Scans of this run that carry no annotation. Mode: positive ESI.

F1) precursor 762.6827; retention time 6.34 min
184.0736:100 185.0769:40 186.0779:42 187.0811:9 760.1407:4

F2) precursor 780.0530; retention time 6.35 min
146.9816:4 184.0734:52 185.0771:9 186.0780:5 575.5034:8 579.5361:2 580.5457:2 597.4871:26 721.4788:32 758.5690:58 759.5736:60 760.5764:27 761.5816:4 762.5836:100 778.0453:1 778.0739:1

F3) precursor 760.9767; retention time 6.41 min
124.9999:4 184.0735:100 185.0764:29 186.0776:11 758.1441:3

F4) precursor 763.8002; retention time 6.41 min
125.0003:1 184.0733:50 185.0763:16 186.0780:9 579.5331:18 623.5032:7 760.5749:100 761.5775:22

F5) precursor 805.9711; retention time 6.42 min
124.9996:2 184.0734:100 185.0760:2 579.5312:3 623.5010:6 747.4918:6 760.5745:3 763.5862:4 764.5358:1 784.5856:9 785.5873:11 786.5906:4 787.6046:1 803.9860:2

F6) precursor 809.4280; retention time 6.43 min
86.0977:2 124.9998:5 184.0733:100 184.9607:5 185.0759:28 522.3554:2 523.3590:2 806.5642:3 806.9949:14

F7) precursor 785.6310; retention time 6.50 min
86.0978:2 124.9999:6 184.0732:100 184.8510:2 184.8647:1 184.9606:5 185.0759:29 522.3546:1 523.3585:2 602.5220:1 746.5678:2 783.0735:14

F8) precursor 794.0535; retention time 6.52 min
184.0733:57 185.0759:6 186.0790:2 550.3340:1 601.5204:1 605.5499:2 625.5214:7 649.5181:5 653.5416:2 721.4755:1 735.5012:1 758.5715:5 759.5756:1 780.5538:5 782.5755:3 784.5855:28 785.5887:45 786.5925:25 787.5944:3 788.0413:1 790.5740:100

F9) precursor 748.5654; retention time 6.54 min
125.0000:1 184.0735:49 185.0755:3 186.0766:1 266.2827:1 279.2682:1 326.3068:1 361.2726:1 364.2602:10 385.2733:25 508.2822:1 586.5709:1 607.5085:6 713.5953:2 730.5076:1 731.6049:45 746.1351:1 748.5656:100

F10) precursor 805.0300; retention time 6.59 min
184.0732:44 185.0763:1 264.2689:1 265.2720:1 575.3032:8 605.3138:19 621.4875:2 622.4857:2 624.5616:3 745.4736:2 746.4846:2 758.5677:1 782.5708:4 783.5772:5 784.5851:100 785.5880:23 786.6149:5 787.6213:2 796.5828:3

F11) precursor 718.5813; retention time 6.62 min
124.9993:1 155.1429:1 184.0728:37 185.0764:2 327.2499:1 355.2835:25 383.3153:18 544.4563:9 716.2646:1 718.5778:100

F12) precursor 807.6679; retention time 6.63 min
124.9993:2 184.0732:100 748.4946:1 789.6237:4 792.5892:8 805.0502:3

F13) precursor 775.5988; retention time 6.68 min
124.9997:1 184.0734:23 185.0764:4 186.0775:3 385.2740:7 386.2777:9 390.2769:5 391.2811:4 509.2893:1 634.5286:4 757.5492:1 772.5850:25 773.1174:1 775.5919:100

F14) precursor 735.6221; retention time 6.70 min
86.0976:1 125.0002:3 184.0741:100 185.0768:27 497.3452:1 733.2204:6

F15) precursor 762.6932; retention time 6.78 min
86.0973:2 125.0000:4 184.0738:100 185.0767:42 186.0782:21 758.5722:11 760.1495:9

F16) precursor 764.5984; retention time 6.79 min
184.0737:18 185.0767:8 186.0778:7 187.0816:1 579.5359:5 761.1570:1 762.5922:1 764.5992:100

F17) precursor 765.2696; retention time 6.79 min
184.0728:90 185.0767:40 186.0777:50 187.0802:11 579.5373:46 580.5368:22 762.6055:7 763.5943:100

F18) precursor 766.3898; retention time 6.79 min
184.0734:28 185.0785:5 186.0760:6 187.0781:2 187.0951:1 577.5267:2 579.5369:9 580.5357:9 581.5360:4 581.5696:1 625.5197:23 763.5974:22 764.1434:2 764.5346:2 764.6005:100

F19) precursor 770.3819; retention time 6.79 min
124.9990:2 184.0733:100 185.0764:7 186.0769:3 579.5408:5 580.5383:2 581.5344:3 625.5240:19 707.5159:2 760.5836:40 761.5906:87 762.5927:58 763.5994:13 764.5964:30 764.6348:3 765.5523:3 765.5977:14 766.5336:7 766.5765:52 768.1064:1 768.1506:3

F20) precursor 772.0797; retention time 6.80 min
125.0005:2 184.0732:100 185.0767:5 186.0780:2 599.5056:2 600.5154:2 625.5175:4 723.4941:4 724.5031:3 760.5829:43 761.5900:54 762.5905:26 763.5954:4 764.5940:5 765.6070:3 766.5287:1 766.5725:8 768.1260:2 769.6006:2 770.0923:1 770.1581:2

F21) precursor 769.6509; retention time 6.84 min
184.0730:100 185.0762:12 337.2732:9 364.2604:4 559.5065:3 627.5325:2 628.5374:30 700.5262:22 760.5829:73 761.5868:75 762.5940:11 767.1209:2

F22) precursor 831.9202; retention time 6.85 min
124.9988:1 146.9821:1 184.0730:54 185.0762:4 627.5329:3 628.5359:5 649.5154:21 760.5842:8 761.5876:8 762.5977:2 769.5902:44 773.5079:20 786.5990:1 810.5994:90 811.6041:100 812.6045:22 829.9263:1

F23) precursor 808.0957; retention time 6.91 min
124.9999:5 184.0733:100 184.9612:1 185.0734:2 502.3245:1 506.3597:2 524.3701:3 603.5326:3 625.5076:1 749.5049:2 786.5999:62 787.6060:9 788.6057:5

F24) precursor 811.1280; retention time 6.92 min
86.0977:3 124.9999:8 184.0731:100 184.8506:2 184.8646:1 184.9604:4 185.0754:14 524.3707:2 808.0050:4 808.5827:1 809.0035:6

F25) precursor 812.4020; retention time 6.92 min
124.9996:3 184.0735:100 185.0763:37 186.0780:15 810.0057:10

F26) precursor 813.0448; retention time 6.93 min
124.9998:3 184.0737:100 185.0766:25 186.0777:10 810.0056:3

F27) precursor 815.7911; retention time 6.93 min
124.9999:1 184.0732:50 185.0752:20 186.0771:12 187.0803:2 786.6036:2 810.0001:1 810.6080:1 812.6072:100 813.6079:41

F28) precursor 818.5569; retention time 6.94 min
184.0726:27 185.0758:1 186.0771:2 507.3756:1 677.5530:3 760.5907:2 786.6009:2 810.6000:100 812.6063:11 813.6088:6 815.6167:58

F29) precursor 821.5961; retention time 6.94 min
184.0730:20 185.0772:1 649.5168:4 677.5517:2 773.5118:4 774.5223:1 786.6009:2 810.6011:100 811.6036:10 812.6036:5 813.6060:3 813.6300:1 814.6138:2 815.6168:9 818.6039:11

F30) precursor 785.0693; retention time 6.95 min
124.9999:2 184.0733:100 185.0764:8 186.0774:2 760.5869:1 782.5696:2 783.0864:2

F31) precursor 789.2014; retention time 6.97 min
124.9999:3 184.0741:100 185.0768:31 186.0782:17 787.0834:3

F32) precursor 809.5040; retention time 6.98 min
124.9998:2 146.9815:2 184.0737:100 185.0767:6 186.0781:2 603.5371:1 604.5357:3 625.5157:4 626.5207:9 649.5187:2 749.5128:4 750.5139:14 773.5089:3 786.5983:18 787.6047:4 788.6103:11 789.6124:30 791.6453:2 807.0531:1

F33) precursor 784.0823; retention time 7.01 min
125.0003:1 184.0734:100 185.0762:5 186.0764:1 299.0617:6 359.0284:1 415.0365:2 503.1051:3 519.1378:2 536.1674:8 760.5866:1 782.0557:1

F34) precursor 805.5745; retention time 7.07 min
184.0728:9 502.3282:21 503.3312:3 504.3134:1 506.2917:1 506.3604:17 507.3624:2 603.5325:8 604.5386:1 622.4896:2 663.4375:4 663.9435:2 664.2742:2 664.5656:1 665.4517:1 746.4791:2 765.4753:3 782.5680:2 783.5799:2 786.6007:7 787.6130:4 805.5745:100

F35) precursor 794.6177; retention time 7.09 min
184.0732:22 330.2781:1 341.3055:7 367.3212:1 627.5349:56 653.5494:15 760.5836:1 761.5860:1 768.5546:27 786.6013:27 792.0441:1 794.6058:100

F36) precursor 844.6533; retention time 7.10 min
184.0732:26 765.4835:1 786.6006:100 824.6150:69 844.6407:30

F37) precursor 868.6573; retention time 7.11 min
184.0731:24 786.5980:4 789.4666:1 810.6013:93 848.6151:100 868.6532:22

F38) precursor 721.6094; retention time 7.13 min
124.9989:2 184.0731:100 185.0761:13 661.4395:4 719.3034:1

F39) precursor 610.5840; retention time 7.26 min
59.0632:3 355.2848:2 356.2841:2 357.2942:4 369.3506:3 383.3168:8 384.3176:11 385.3213:8 385.3510:1 411.3466:4 412.3485:4 413.3510:7 572.4874:7 572.5166:2 574.5166:100 575.4984:4 610.5902:13

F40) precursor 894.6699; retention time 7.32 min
184.0735:24 663.5378:3 762.5964:2 763.6067:11 787.5281:3 788.6174:44 810.6257:2 811.6125:3 824.6170:29 836.6171:82 846.6360:100 858.6112:3 859.6081:1 894.6744:21

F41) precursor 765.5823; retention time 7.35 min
184.0735:100 185.0765:31 186.0779:24 187.0808:4 579.5365:6 580.5359:3 720.5527:5 760.5851:67 763.1575:4

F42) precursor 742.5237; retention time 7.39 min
120.9665:1 164.0078:6 184.0726:5 213.1113:1 294.3135:2 307.2992:2 337.2724:40 339.2860:2 392.2926:19 460.2828:2 469.3496:5 551.4957:1 579.5311:7 587.5363:12 599.5013:1 601.5183:11 699.4957:11 707.5761:2 710.5479:2 728.5552:66 729.5837:1 742.5340:100

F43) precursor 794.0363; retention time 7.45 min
124.9993:2 184.0735:100 185.0766:14 186.0778:13 187.0813:4 504.3452:2 526.3305:2 579.5277:2 589.5476:2 605.5491:10 610.5496:2 611.5641:2 651.5742:4 652.5672:2 653.5545:17 717.2791:2 735.5339:9 776.6195:2 788.6194:4 791.6229:8 792.0596:2 792.5331:3

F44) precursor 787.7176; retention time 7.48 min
124.9999:2 184.0740:100 185.0762:7 785.0848:2 785.6570:1 786.1043:1

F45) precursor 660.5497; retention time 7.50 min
67.0572:4 135.1174:6 175.1481:3 236.2413:3 252.2687:6 261.2191:3 264.2694:97 282.2799:11 311.2577:4 337.2761:52 339.2877:2 363.2900:34 365.3123:3 518.5491:3 530.5318:14 548.5420:100 548.5771:6 566.5491:23 625.5014:4 625.5256:19 643.5324:52 660.5584:88

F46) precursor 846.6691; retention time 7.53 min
184.0735:15 684.6454:1 767.5095:2 788.6190:100 815.6380:5 826.5782:5 826.6324:14 846.6656:30

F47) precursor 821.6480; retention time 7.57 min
184.0729:8 185.0766:1 337.2744:1 339.2901:2 638.5848:8 649.5175:1 667.5239:1 684.5583:4 762.5787:13 763.6044:10 788.6204:1 810.5987:2 811.6063:1 819.0007:1 821.6442:100

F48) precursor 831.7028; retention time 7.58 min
184.0735:80 185.0770:2 465.3465:10 638.5874:10 648.5078:2 649.5222:2 762.5803:20 763.6047:14 772.4974:3 773.4996:2 773.6476:8 810.6068:3 813.6858:4 821.6448:100 828.9992:2

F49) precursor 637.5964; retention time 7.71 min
245.2272:1 263.2372:3 264.2398:2 265.2517:1 337.2746:51 338.2779:36 339.2903:55 340.2935:38 528.4867:2 546.5010:1 601.5211:32 602.5238:100 619.5296:6 620.5339:27

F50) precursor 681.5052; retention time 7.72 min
339.2905:1 439.2027:2 440.2062:2 441.2112:1 495.2656:5 496.2709:13 497.2762:2 551.3306:4 552.3316:16 553.3366:3 607.3914:4 608.3955:27 609.3942:3 641.5120:7 660.5561:1 663.4510:2 664.4584:100 665.4625:6 665.5112:11 665.5913:3

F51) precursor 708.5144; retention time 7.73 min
383.1364:4 439.1997:6 440.2121:3 495.2665:19 495.2993:1 496.2699:8 551.3273:19 552.3326:13 553.3243:1 567.5448:1 567.5691:1 607.3927:30 608.3953:16 663.4558:60 664.4567:40 665.4576:1 665.5153:1 667.2358:3 681.4807:3 685.4346:58 706.2445:1 708.5139:100

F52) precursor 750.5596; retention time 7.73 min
88.1125:15 184.0731:2 185.0731:1 369.3646:1 383.1369:1 439.2070:3 495.2655:19 496.2730:3 551.3275:16 552.3274:2 567.5585:2 607.3898:24 608.3971:2 663.4530:36 664.4540:9 667.2406:2 681.4705:1 685.4357:13 708.3915:1 708.5085:48 708.9890:1 750.5570:100

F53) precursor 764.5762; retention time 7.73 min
102.1276:4 184.0729:14 185.0757:4 186.0759:1 439.2177:2 495.2651:7 551.3282:6 552.3352:1 579.5291:6 607.3892:10 608.3903:2 663.4505:19 663.4799:4 664.4478:5 685.4203:3 685.4505:4 706.2708:1 708.5104:20 750.5579:100

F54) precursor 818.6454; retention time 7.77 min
124.9998:3 184.0736:100 760.5880:2 795.6808:6 813.6851:81 818.6438:12

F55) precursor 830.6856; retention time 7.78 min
184.0727:24 186.0769:2 348.3622:4 385.2761:29 446.3387:16 508.2789:3 652.5980:1 689.5881:8 759.6302:1 760.5847:12 770.5352:4 772.6119:4 772.6473:1 795.6669:9 813.6847:100 818.5288:2 818.5693:1 818.6422:38 818.6918:7 818.7227:2 830.6776:10

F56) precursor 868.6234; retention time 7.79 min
184.0726:25 185.0730:2 447.3393:2 612.6143:2 627.5396:2 630.6118:2 634.6231:2 649.5190:13 652.6216:5 670.6326:8 685.5527:4 773.5060:13 774.6390:5 809.5434:8 810.5997:93 813.6834:5 818.6457:3 829.9198:2 830.6033:6 830.6846:2 832.5837:100 832.6860:6

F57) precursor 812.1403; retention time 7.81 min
125.0004:2 184.0737:51 185.0759:6 186.0771:1 322.3522:1 385.2748:26 420.3239:12 508.2806:2 628.5427:1 629.5487:2 663.5717:9 748.6260:5 751.5820:1 752.5332:2 752.5782:2 753.5481:3 787.6732:4 788.6180:2 788.6726:2 804.5900:100 809.6526:6 810.6008:2

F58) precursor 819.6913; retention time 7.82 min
184.0737:29 185.0771:2 612.6071:1 629.5417:1 636.6241:4 750.5721:1 752.5780:1 753.5735:2 760.6186:11 761.5882:8 787.6624:1 788.6932:1 804.5886:9 809.6469:2 810.0135:2 810.6403:3 811.6041:20 811.6694:6 812.6126:100 813.6832:5 814.6868:3 819.6926:98

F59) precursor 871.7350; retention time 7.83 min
184.0731:23 688.5695:1 787.5626:1 788.6205:10 788.6722:5 812.5665:5 813.6860:100 819.6911:2 846.6387:39 871.7363:12

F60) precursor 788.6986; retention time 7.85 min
124.9997:2 184.0738:100 185.0764:8 770.6622:2

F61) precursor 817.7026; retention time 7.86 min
184.0727:21 185.0757:5 186.0773:3 626.5854:15 666.5853:1 668.6027:5 750.5206:3 750.5790:26 759.5767:5 788.6142:4 788.6744:4 799.6708:1 809.5908:21 809.6507:100 810.6016:3 817.6924:54

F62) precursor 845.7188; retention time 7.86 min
184.0734:35 185.0758:4 186.0781:2 626.5908:4 662.5535:2 750.5796:4 758.5751:2 759.5714:8 786.5476:13 786.5989:1 786.6141:2 787.6016:34 787.6703:57 788.5979:1 788.6774:2 809.5764:4 809.6476:28 810.6566:2 815.0966:2 817.6768:100 820.6974:1 845.7156:14

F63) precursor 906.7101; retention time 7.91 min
184.0731:8 361.2736:3 446.3414:2 665.5870:38 806.6334:100 844.5481:1 846.5593:4 848.6541:55 906.6975:15

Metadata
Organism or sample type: Mus musculus
Sample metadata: material: plasma; treatment: maternal Western diet plus BPA; time: 10 months
Study: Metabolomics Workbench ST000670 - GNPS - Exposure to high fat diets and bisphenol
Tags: Metabolomics Workbench, ST000670, MS analysis
Repository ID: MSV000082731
